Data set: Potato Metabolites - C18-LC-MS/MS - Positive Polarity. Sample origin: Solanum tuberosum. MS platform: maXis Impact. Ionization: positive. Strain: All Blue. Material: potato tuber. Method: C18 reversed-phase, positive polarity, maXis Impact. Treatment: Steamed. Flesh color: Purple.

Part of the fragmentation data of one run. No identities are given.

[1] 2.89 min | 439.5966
Big peaks (> 40 %): 112.051; 136.061 | Mid-size peaks (10–40 %): 95.023; 137.062; 190.120; 251.139 | Small peaks (≤ 10 %): 97.028; 97.050; 97.072; 98.032; 109.055; 113.052; 113.085; 123.082; 134.041; 143.003; 145.027; 162.062; 163.037; 167.038; 168.040; 168.094; 177.063; 189.999; 226.082; 241.000; 264.068; 268.113; 279.151; 281.121; 311.189; 315.995; 335.093; 348.063; 370.188; 382.279

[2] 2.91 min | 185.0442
Big peaks (> 40 %): 107.015; 126.031 | Mid-size peaks (10–40 %): 81.032; 97.028; 108.019; 109.028; 125.023 | Small peaks (≤ 10 %): 95.047; 96.023; 97.975; 98.957; 108.049; 110.031; 111.038; 114.961; 116.970; 123.046; 123.102; 124.036; 124.079; 127.031; 127.943; 127.985; 128.962; 130.942; 135.010; 139.037; 140.048; 141.072; 152.007; 153.015; 159.976; 164.994; 167.035; 168.034; 182.088

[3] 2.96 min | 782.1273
Big peaks (> 40 %): 144.081 | Mid-size peaks (10–40 %): 145.083; 161.106; 622.026 | Small peaks (≤ 10 %): 126.074; 145.110; 160.112; 161.140; 162.107; 163.124; 358.006; 377.087; 402.100; 602.025; 623.027

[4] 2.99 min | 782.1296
Big peaks (> 40 %): 144.080 | Mid-size peaks (10–40 %): 145.082; 161.106; 622.031 | Small peaks (≤ 10 %): 162.111; 623.029

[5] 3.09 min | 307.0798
Big peaks (> 40 %): 136.061; 152.056 | Mid-size peaks (10–40 %): 135.030; 137.065 | Small peaks (≤ 10 %): 97.029; 105.070; 109.057; 110.032; 110.097; 111.037; 119.037; 120.044; 129.104; 136.932; 153.054

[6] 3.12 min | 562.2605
Big peaks (> 40 %): 180.088 | Mid-size peaks (10–40 %): 163.038; 251.140; 312.129 | Small peaks (≤ 10 %): 164.041; 181.091

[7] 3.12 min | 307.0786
Big peaks (> 40 %): 135.029; 136.061; 152.056 | Mid-size peaks (10–40 %): 110.032; 137.065; 153.038; 153.056; 166.002; 166.061 | Small peaks (≤ 10 %): 84.083; 97.029; 110.054; 110.069; 111.068; 114.985; 120.092; 127.054; 129.101; 132.080; 136.033; 137.011; 140.959; 151.085; 154.042; 154.103; 155.067; 164.020; 167.085; 180.979; 181.054; 195.091; 213.096; 216.007; 218.034; 251.148; 266.141

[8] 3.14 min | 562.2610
Big peaks (> 40 %): 180.088 | Mid-size peaks (10–40 %): 163.039; 181.091; 251.139; 312.133 | Small peaks (≤ 10 %): 103.086; 163.061; 180.004; 180.140; 252.135

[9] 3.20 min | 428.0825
Big peaks (> 40 %): 112.050 | Mid-size peaks (10–40 %): 95.023; 97.028 | Small peaks (≤ 10 %): 86.104; 87.978; 97.056; 112.078; 113.055; 116.064; 133.058; 154.059; 162.065; 163.043; 166.089; 177.016; 178.136; 193.055; 194.097; 199.078; 204.129; 206.988; 209.072; 215.076; 231.035; 234.150; 241.159; 252.113; 252.985; 254.953; 268.967; 292.982; 303.981; 307.092; 319.088; 331.094; 364.017

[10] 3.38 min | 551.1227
Big peaks (> 40 %): 163.039 | Mid-size peaks (10–40 %): 135.043; 145.027; 164.045; 218.993; 237.006; 393.046; 411.056; 429.068 | Small peaks (≤ 10 %): 84.041; 84.959; 107.052; 141.100; 149.068; 165.052; 170.988; 181.108; 186.991; 194.082; 194.995; 195.086; 213.004; 230.996; 249.030; 273.033; 287.014; 315.023; 323.044; 331.039; 332.014; 333.030; 349.021; 349.065; 375.037; 412.056; 479.083

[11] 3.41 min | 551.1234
Big peaks (> 40 %): 163.040 | Mid-size peaks (10–40 %): 99.072; 135.045; 145.028; 157.101; 159.105; 164.041; 183.091; 200.986; 217.145; 218.995; 237.007; 255.155; 256.027; 314.044; 317.126; 347.061; 383.073; 393.044; 393.203; 394.068; 411.058; 412.267; 429.069; 430.076 | Small peaks (≤ 10 %): 107.050; 116.024; 116.092; 163.168; 169.028; 218.055; 261.081; 297.156; 325.055; 437.279; 444.262

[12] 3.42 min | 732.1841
Big peaks (> 40 %): 377.083 | Mid-size peaks (10–40 %): 163.039; 185.022; 215.052; 375.226; 378.085 | Small peaks (≤ 10 %): 110.059; 116.064; 121.046; 142.089; 159.114; 163.074; 164.043; 186.026; 187.106; 188.093; 189.125; 197.044; 226.153; 237.121; 268.165; 276.160; 277.155; 293.115; 356.135; 359.070; 379.092; 382.112; 408.977; 430.136; 477.032; 563.495; 571.291; 585.123; 622.035; 623.038

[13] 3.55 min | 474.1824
Big peaks (> 40 %): 180.087 | Mid-size peaks (10–40 %): 116.023; 123.043; 129.103; 130.084; 130.101; 133.021; 136.061; 144.010; 147.112; 148.054; 152.055; 155.100; 158.095; 161.130; 162.022; 179.047; 181.089; 185.129; 211.062; 214.061; 217.125; 233.062; 240.123; 293.188; 357.213; 359.220; 408.906; 472.276; 472.341 | Small peaks (≤ 10 %): 140.072; 153.056; 265.142; 308.094; 320.094; 348.080

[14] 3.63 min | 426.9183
Big peaks (> 40 %): 110.071; 129.101; 155.092; 177.055 | Mid-size peaks (10–40 %): 84.079; 86.095; 93.041; 117.036; 123.053; 130.084; 130.103; 139.100; 140.039; 145.029; 163.035; 171.148; 181.063; 199.146; 219.124; 220.110; 225.174; 237.134; 243.127; 254.156; 263.182; 284.196; 306.696; 342.226; 349.723; 350.730; 359.240; 360.874; 363.724; 389.170; 408.250; 408.750

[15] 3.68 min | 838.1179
Big peaks (> 40 %): 622.029 | Mid-size peaks (10–40 %): 144.081; 217.097; 623.030 | Small peaks (≤ 10 %): 218.100; 624.027

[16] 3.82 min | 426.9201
Big peaks (> 40 %): 110.072; 129.101 | Mid-size peaks (10–40 %): 84.083; 111.074; 112.087; 115.100; 120.083; 130.050; 138.066; 147.111; 155.093; 158.095; 166.060; 171.151; 177.050; 186.126; 191.115; 212.132; 237.128; 238.130; 245.053; 254.165; 279.157; 283.143; 315.217; 325.189; 341.157; 342.214; 342.722; 348.163; 350.731; 351.229; 358.172; 373.198; 394.180; 408.244

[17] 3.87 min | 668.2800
Big peaks (> 40 %): 222.112; 293.186; 317.066; 531.318 | Mid-size peaks (10–40 %): 167.033; 209.044; 294.189; 318.069; 335.075; 532.320; 625.175 | Small peaks (≤ 10 %): 123.043; 223.116; 266.162; 319.072; 367.268; 479.117; 480.122; 533.330; 626.179

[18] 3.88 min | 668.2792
Big peaks (> 40 %): 222.113; 293.185; 317.065 | Mid-size peaks (10–40 %): 167.033; 294.188; 318.068; 531.317; 532.321; 625.172 | Small peaks (≤ 10 %): 112.114; 123.045; 147.043; 165.055; 184.139; 209.043; 223.117; 266.158; 295.193; 310.209; 335.075; 336.078; 367.273; 479.122; 480.120; 626.179

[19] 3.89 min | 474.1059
Big peaks (> 40 %): 195.011 | Mid-size peaks (10–40 %): 147.044; 196.015 | Small peaks (≤ 10 %): 84.080; 110.070; 113.072; 119.047; 120.076; 121.012; 129.102; 130.085; 133.062; 145.028; 147.112; 148.047; 156.077; 161.058; 178.068; 179.016; 185.164; 193.081; 197.013; 201.123; 219.130; 240.035; 260.195; 268.132; 276.105; 284.167; 293.182; 472.344

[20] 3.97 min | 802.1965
Big peaks (> 40 %): 167.033; 179.048; 308.091; 331.081 | Mid-size peaks (10–40 %): 162.021; 233.058; 309.093; 317.063; 332.083; 335.074; 493.129; 639.193 | Small peaks (≤ 10 %): 129.100; 130.050; 144.010; 145.057; 163.022; 168.036; 180.050; 181.047; 209.046; 215.047; 234.063; 245.057; 265.155; 270.048; 290.073; 291.073; 310.088; 311.099; 315.049; 318.072; 333.056; 333.085; 640.144; 640.189

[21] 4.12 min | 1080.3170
Big peaks (> 40 %): 163.039 | Mid-size peaks (10–40 %): 164.042; 355.102 | Small peaks (≤ 10 %): 356.104

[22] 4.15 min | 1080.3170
Big peaks (> 40 %): 163.039 | Mid-size peaks (10–40 %): 164.044; 355.102 | Small peaks (≤ 10 %): 145.028; 356.110; 374.078; 377.083; 551.119; 551.625; 747.145

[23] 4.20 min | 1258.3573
Big peaks (> 40 %): 147.043; 167.034; 293.102; 308.091 | Mid-size peaks (10–40 %): 179.047; 189.032; 294.104; 309.094; 315.058; 317.065; 329.087; 335.074; 418.128; 459.129; 470.144; 600.186; 1258.362 | Small peaks (≤ 10 %): 162.021; 168.037; 169.048; 211.023; 213.090; 231.100; 233.060; 245.059; 257.080; 277.069; 289.045; 290.079; 318.069; 400.113; 444.106; 460.130; 479.114; 804.215; 966.271

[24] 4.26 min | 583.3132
Big peaks (> 40 %): 129.101; 136.074; 147.042; 163.037; 453.746; 467.240 | Mid-size peaks (10–40 %): 127.038; 130.084; 130.104; 131.081; 143.117; 163.074; 173.090; 175.117; 195.018; 199.066; 202.103; 207.099; 226.094; 233.146; 277.164; 317.066; 327.054; 360.190; 373.053; 388.181; 396.704; 397.201; 397.224; 410.697; 411.201; 453.247; 454.746; 467.746; 524.282; 546.253

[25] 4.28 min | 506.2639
Big peaks (> 40 %): 163.038; 240.135 | Mid-size peaks (10–40 %): 131.080; 136.075; 141.065; 150.057; 159.076; 164.041; 171.149; 212.140; 235.142; 249.125; 258.143; 309.097 | Small peaks (≤ 10 %): 104.051; 113.068; 120.077; 145.029; 151.086; 155.082; 167.039; 167.084; 172.152; 173.128; 185.090; 199.144; 201.123; 203.123; 230.147; 241.137; 250.148; 259.147; 263.141; 277.152; 310.099; 329.219

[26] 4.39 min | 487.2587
Big peaks (> 40 %): 156.076; 173.128 | Mid-size peaks (10–40 %): 110.070; 128.106; 136.075; 200.103; 201.123; 235.107; 269.159; 292.128 | Small peaks (≤ 10 %): 86.096; 101.070; 115.086; 129.065; 129.102; 143.080; 147.043; 155.081; 174.131; 191.082; 207.113; 226.118; 243.144; 261.122; 271.140; 272.157; 297.151; 318.142; 325.139; 328.117; 335.171; 340.195; 363.162; 389.181; 406.207; 434.200

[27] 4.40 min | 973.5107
Big peaks (> 40 %): 973.508 | Mid-size peaks (10–40 %): 156.076; 340.197; 503.260 | Small peaks (≤ 10 %): 110.071; 143.084; 147.043; 243.155; 269.161; 272.160; 275.091; 303.048; 317.060; 325.140; 434.202; 443.266; 453.240; 471.254; 504.258; 505.233; 547.279; 604.301; 617.306; 631.321; 634.320; 635.326; 687.351; 688.350; 702.361; 705.355; 706.355; 773.395; 800.426; 818.451; 819.438; 956.501

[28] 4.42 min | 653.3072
Big peaks (> 40 %): 136.075; 147.043; 201.124 | Mid-size peaks (10–40 %): 119.053; 129.104; 147.087; 148.047; 156.098; 167.034; 175.118; 183.114; 183.144; 202.127; 211.104; 211.144; 229.117; 251.102; 275.091; 279.099; 287.097; 288.152; 293.100; 317.064; 351.240; 368.229; 385.254; 417.766; 418.273; 443.186; 539.258; 556.321 | Small peaks (≤ 10 %): 102.054; 112.086; 138.090; 147.071; 199.108

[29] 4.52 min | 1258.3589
Big peaks (> 40 %): 147.043; 167.034; 293.101; 308.090; 459.130 | Mid-size peaks (10–40 %): 179.048; 275.090; 294.103; 309.094; 315.061; 317.063; 329.083; 335.074; 460.134; 600.183 | Small peaks (≤ 10 %): 148.047; 168.037; 189.031; 190.034; 209.043; 211.023; 213.089; 231.103; 237.036; 257.080; 277.070; 289.047; 295.083; 330.080; 400.114; 418.127; 444.106; 461.133; 606.161; 804.207; 1258.357

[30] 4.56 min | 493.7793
Big peaks (> 40 %): 147.043; 148.048 | Mid-size peaks (10–40 %): 86.095; 119.049; 129.101; 175.037; 201.124; 231.044; 293.103; 294.108 | Small peaks (≤ 10 %): 111.045; 124.039; 130.051; 149.049; 165.051; 166.052; 167.082; 173.069; 177.051; 185.012; 187.074; 207.065; 213.087; 214.089; 233.079; 237.133; 240.136; 241.116; 257.032; 321.064; 332.078; 391.073; 409.078; 427.091; 435.123; 451.093

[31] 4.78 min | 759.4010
Big peaks (> 40 %): 129.102; 759.400 | Mid-size peaks (10–40 %): 84.082; 120.079; 147.043; 147.076; 183.151; 200.139; 244.130; 246.145; 287.053; 313.149; 326.170; 341.147; 358.177; 374.202; 581.313; 590.325; 627.832; 628.325; 636.831; 637.331; 684.338; 686.369; 686.866 | Small peaks (≤ 10 %): 183.113; 211.144; 226.118; 228.131; 257.160; 276.170; 317.066; 356.196; 502.294; 672.362; 683.335

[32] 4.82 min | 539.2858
Big peaks (> 40 %): 84.079; 129.101; 136.074 | Mid-size peaks (10–40 %): 84.045; 110.069; 112.091; 120.078; 129.065; 130.047; 130.102; 147.045; 155.118; 157.134; 169.132; 183.146; 185.091; 186.123; 197.167; 198.115; 199.105; 207.109; 215.099; 216.129; 217.089; 222.123; 227.100; 230.068; 231.092; 242.181; 313.151; 326.168; 341.145; 343.141; 428.246; 466.244; 525.239

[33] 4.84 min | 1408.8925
Big peaks (> 40 %): 317.063; 933.257 | Mid-size peaks (10–40 %): 318.066; 479.113; 771.204; 772.207; 934.260; 935.261 | Small peaks (≤ 10 %): 319.068; 480.117; 481.120; 773.214; 936.262

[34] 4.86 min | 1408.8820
Big peaks (> 40 %): 317.061; 933.251 | Mid-size peaks (10–40 %): 318.065; 479.112; 771.201; 772.206; 934.256; 935.257 | Small peaks (≤ 10 %): 480.116; 773.209; 936.258

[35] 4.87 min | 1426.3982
Big peaks (> 40 %): 317.061; 933.251 | Mid-size peaks (10–40 %): 318.064; 479.111; 771.200; 772.206; 934.254; 935.255 | Small peaks (≤ 10 %): 293.098; 319.066; 335.071; 480.114; 773.209; 801.211; 936.258; 963.262

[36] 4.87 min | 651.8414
Big peaks (> 40 %): 147.041 | Mid-size peaks (10–40 %): 120.076; 129.100; 148.046; 157.130; 172.064; 243.109; 293.096; 317.061 | Small peaks (≤ 10 %): 110.070; 130.068; 136.071; 144.073; 185.131; 186.119; 200.112; 201.122; 203.098; 214.147; 215.137; 226.074; 229.115; 233.161; 263.134; 279.101; 286.204; 302.142; 321.108; 340.159; 345.191; 397.172; 530.186; 580.674; 585.211; 649.323; 649.675

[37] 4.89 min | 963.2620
Big peaks (> 40 %): 317.061 | Mid-size peaks (10–40 %): 318.064; 479.112; 801.211; 963.261 | Small peaks (≤ 10 %): 319.067; 480.113; 802.214

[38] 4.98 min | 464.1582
Big peaks (> 40 %): 131.049 | Mid-size peaks (10–40 %): 103.054; 163.075; 317.062 | Small peaks (≤ 10 %): 104.056; 110.070; 120.080; 129.100; 132.052; 136.075; 147.043; 164.077; 169.134; 318.068

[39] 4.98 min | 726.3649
Big peaks (> 40 %): 120.081; 159.080; 216.099; 294.180; 299.136; 317.146; 416.129 | Mid-size peaks (10–40 %): 129.102; 130.087; 133.058; 136.074; 155.087; 160.085; 170.086; 172.075; 173.093; 186.088; 187.144; 215.130; 257.124; 272.116; 272.135; 310.213; 317.060; 331.081; 335.149; 343.135; 361.154; 402.237; 425.213; 430.222; 435.276; 498.257; 570.328; 622.026; 654.330

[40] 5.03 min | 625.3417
Big peaks (> 40 %): 622.027 | Mid-size peaks (10–40 %): 120.080; 233.126; 540.005; 623.029 | Small peaks (≤ 10 %): 129.100; 132.076; 136.074; 175.117; 191.116; 208.108; 216.129; 219.112; 243.107; 261.123; 262.128; 289.947; 313.181; 350.183; 393.971; 413.977; 415.968; 455.987; 475.991; 477.989; 541.008; 558.013
